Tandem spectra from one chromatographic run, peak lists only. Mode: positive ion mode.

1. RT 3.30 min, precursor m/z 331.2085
136.0631 2
168.0324 3
227.2118 2
228.2026 3
234.1170 2
237.0945 4
237.2404 3
248.9563 2
257.9778 3
268.1558 2
284.9372 2
292.8313 4
307.1969 3
312.8891 2
314.0806 2
329.1985 12
331.2089 100

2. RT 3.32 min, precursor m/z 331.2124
112.0512 5
158.9303 6
195.0348 6
212.0560 6
225.9348 5
227.0192 5
239.0932 5
243.8371 6
244.9214 5
263.0661 4
263.1700 5
278.9395 6
281.0356 4
283.0653 5
287.9281 5
325.9077 10
329.1945 8
329.2531 7
331.2105 100

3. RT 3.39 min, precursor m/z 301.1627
79.0560 6
107.0682 8
115.0925 9
176.9404 7
177.1120 7
184.8529 9
185.9865 9
200.9536 7
205.9143 6
211.0303 6
231.0872 9
233.0403 7
241.2176 10
255.1539 13
270.9276 7
270.9976 9
280.0556 9
283.1735 6
288.0937 9
288.8411 9
296.0393 7
301.1608 100

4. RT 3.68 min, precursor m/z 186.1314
75.0253 10
79.0200 16
99.0656 8
114.9728 9
117.9774 7
128.9425 9
134.0133 6
145.1113 5
155.0582 9
163.1140 100
164.1159 6
165.9785 6
181.1269 16
186.1310 15

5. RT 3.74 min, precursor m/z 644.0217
172.0227 8
172.9239 9
246.9612 7
327.0292 9
358.0442 9
387.2911 14
388.8390 11
399.0280 7
425.0287 7
440.9825 8
500.0077 10
517.9860 7
560.1170 8
586.8699 9
595.9280 8
602.0264 14
622.0999 8
622.9612 8
636.9554 12
640.9993 41
641.8625 8
644.0182 100

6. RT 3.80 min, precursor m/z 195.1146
121.1042 6
125.0404 15
125.9618 5
133.0778 8
135.0448 12
139.0514 14
147.0598 7
153.0720 6
154.9421 10
158.0919 5
166.9908 8
177.0977 6
181.0480 11
195.1163 100

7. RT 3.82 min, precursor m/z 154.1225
97.0626 8
111.0814 11
130.0143 5
131.9715 21
154.1234 100

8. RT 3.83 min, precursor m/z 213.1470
121.1013 5
154.1188 6
161.9988 6
172.9632 7
174.9571 5
190.9590 7
195.1194 13
196.9756 10
202.1005 5
213.1443 100

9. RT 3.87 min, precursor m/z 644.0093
187.0190 9
217.0071 6
233.0372 7
281.0266 7
287.0899 5
339.2222 8
356.8816 5
369.9577 8
395.9561 6
404.9727 7
453.1531 7
455.9865 12
477.0578 6
510.0237 6
527.1710 5
539.9995 5
596.9118 6
602.0219 12
603.0191 9
640.9564 5
641.0063 10
644.0040 100

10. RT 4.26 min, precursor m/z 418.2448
136.9209 39
173.9937 57
249.9581 43
250.9983 39
329.1349 76
334.1924 65
337.2000 39
371.2252 37
372.2418 100
395.9918 37
397.9586 45
398.3980 80
400.4299 74
410.1858 57

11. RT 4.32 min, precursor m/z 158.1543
74.9318 5
76.9270 5
102.0919 4
102.9477 6
106.9913 11
108.9518 7
114.9734 13
116.1061 7
118.9591 4
121.1033 5
135.9679 5
137.9587 5
158.1551 100

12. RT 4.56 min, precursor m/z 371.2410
82.9423 17
95.0894 27
135.1143 14
164.9180 20
184.9814 14
191.0323 19
211.1307 18
245.9699 14
256.8286 22
281.2481 22
312.1309 14
313.1826 17
319.1525 20
321.1475 14
330.0038 14
331.9587 14
334.8875 19
348.7210 19
355.9848 15
358.0138 33
359.1383 25
371.2371 100

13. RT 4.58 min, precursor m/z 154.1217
76.9038 4
113.9643 10
131.9692 14
132.9510 6
136.9323 8
154.1225 100

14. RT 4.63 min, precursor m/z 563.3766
161.0039 9
163.0132 9
176.0595 6
179.0125 10
189.0102 4
208.9605 7
221.9552 5
227.0607 6
234.0065 5
237.0123 6
275.0163 4
292.2236 5
305.1746 8
310.8676 6
334.1668 6
348.9796 7
363.0350 6
471.9258 5
514.3813 8
515.6730 5
532.0346 6
563.3808 100

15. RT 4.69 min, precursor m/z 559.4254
101.0960 38
117.0889 88
123.0062 48
175.1350 76
176.1319 22
178.0143 31
233.1778 58
268.9660 28
291.2145 40
295.8819 40
329.1784 24
349.2621 21
356.9511 21
358.9225 26
367.2550 34
385.8901 25
408.7197 20
466.1702 31
541.3953 100
542.3995 25
559.4221 60

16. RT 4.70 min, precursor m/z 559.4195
117.0902 100
127.0091 34
174.1295 33
175.1062 23
232.9014 28
235.1983 28
450.9890 21
486.1011 26
491.8345 25
493.0061 22
499.9955 21
500.9869 25
513.5909 22
518.9209 16
541.4019 51
542.3769 25
559.4196 16

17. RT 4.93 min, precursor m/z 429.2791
161.0167 9
232.8419 5
239.1798 9
240.9460 9
243.0184 7
253.0713 8
343.8400 12
372.9143 9
384.9516 8
387.2375 11
400.1520 7
425.0229 8
425.2784 8
429.2778 100

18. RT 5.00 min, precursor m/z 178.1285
119.0504 100
120.0541 31
172.9550 78

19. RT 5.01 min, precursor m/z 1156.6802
184.1709 13
204.0944 10
214.0785 16
232.0987 20
281.1806 9
327.1643 10
338.2053 11
339.1661 9
370.2461 9
415.2582 9
425.2369 43
443.2470 15
488.2700 25
538.3196 27
541.3002 17
601.3509 28
669.4216 15
858.4838 29
945.5309 58
947.5447 9
1138.6405 16
1156.6825 100

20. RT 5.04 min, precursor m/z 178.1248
94.0087 8
119.0462 22
136.8835 6
149.0139 6
178.1227 100

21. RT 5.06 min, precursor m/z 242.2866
142.9417 6
162.9836 7
220.0539 5
220.8792 6
232.0483 4
242.2826 100

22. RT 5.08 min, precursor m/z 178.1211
78.0697 9
91.0530 6
119.0481 31
149.0273 8
149.9727 5
159.0125 11
178.1232 100

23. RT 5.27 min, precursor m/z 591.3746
86.0960 9
104.1057 9
221.9945 10
234.9726 7
252.9195 7
289.0113 9
331.2091 8
355.0660 9
357.2592 7
437.3172 8
445.2937 9
448.1857 6
460.9770 7
487.3235 6
489.3463 8
524.9862 9
530.8087 7
533.2198 6
547.3662 6
584.0460 7
589.4082 6
591.3659 100

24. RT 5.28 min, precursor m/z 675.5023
103.0751 58
117.0830 63
119.0924 37
175.1327 54
231.0263 32
249.1394 33
291.2154 100
292.1853 42
317.0716 77
336.1672 42
337.1208 33
350.2579 37
429.2811 61
454.0242 68
555.8002 28
603.6116 33
611.0985 37
641.7949 32
652.0695 67
657.4828 35
669.9985 35

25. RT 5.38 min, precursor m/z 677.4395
169.0282 7
183.1120 6
302.9224 4
325.1794 5
515.0919 4
529.0268 7
573.0850 6
614.2072 5
619.0162 4
625.2224 4
634.0128 6
639.2219 4
672.1063 4
674.5123 5
675.5115 6
677.4455 100

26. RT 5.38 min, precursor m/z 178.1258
91.0548 26
97.9640 51
117.0715 36
119.0495 100
134.0034 44

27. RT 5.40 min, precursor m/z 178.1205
119.0461 15
135.9238 5
149.0194 7
155.0112 11
162.0474 9
178.1225 100

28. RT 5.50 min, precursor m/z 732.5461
113.1079 22
117.0895 29
144.9811 16
153.1302 25
175.1289 31
233.1830 14
335.1367 13
343.2690 12
349.2472 22
350.2531 12
353.0028 17
529.0183 22
530.0273 15
554.0511 17
604.9402 20
686.9738 14
688.7761 13
715.5185 20
732.5529 100

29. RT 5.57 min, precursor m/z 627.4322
87.0450 13
117.0900 11
177.0179 7
177.1372 10
186.9641 6
194.9819 7
229.0412 10
239.9472 7
247.9327 15
253.9332 6
263.9455 7
349.9622 7
457.9982 6
477.9959 19
542.0076 13
543.0048 9
547.1968 8
560.0099 8
623.0418 8
623.1088 7
624.0321 100
625.0282 20

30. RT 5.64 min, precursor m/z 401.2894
115.9677 8
119.9564 6
133.9711 16
174.0221 7
184.9666 9
243.1093 7
259.0417 7
299.1660 11
313.9616 6
329.9568 7
346.0026 12
350.9816 7
354.7434 8
357.0019 6
366.9999 23
368.0043 9
375.9648 6
377.0080 7
379.0044 6
381.9811 7
399.2467 10
401.2871 100

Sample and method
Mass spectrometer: maXis
Study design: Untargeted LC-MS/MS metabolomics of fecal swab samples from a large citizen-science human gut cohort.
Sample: run type: blank
Dataset: AmericanGut3K dataset
Tags: Fecal
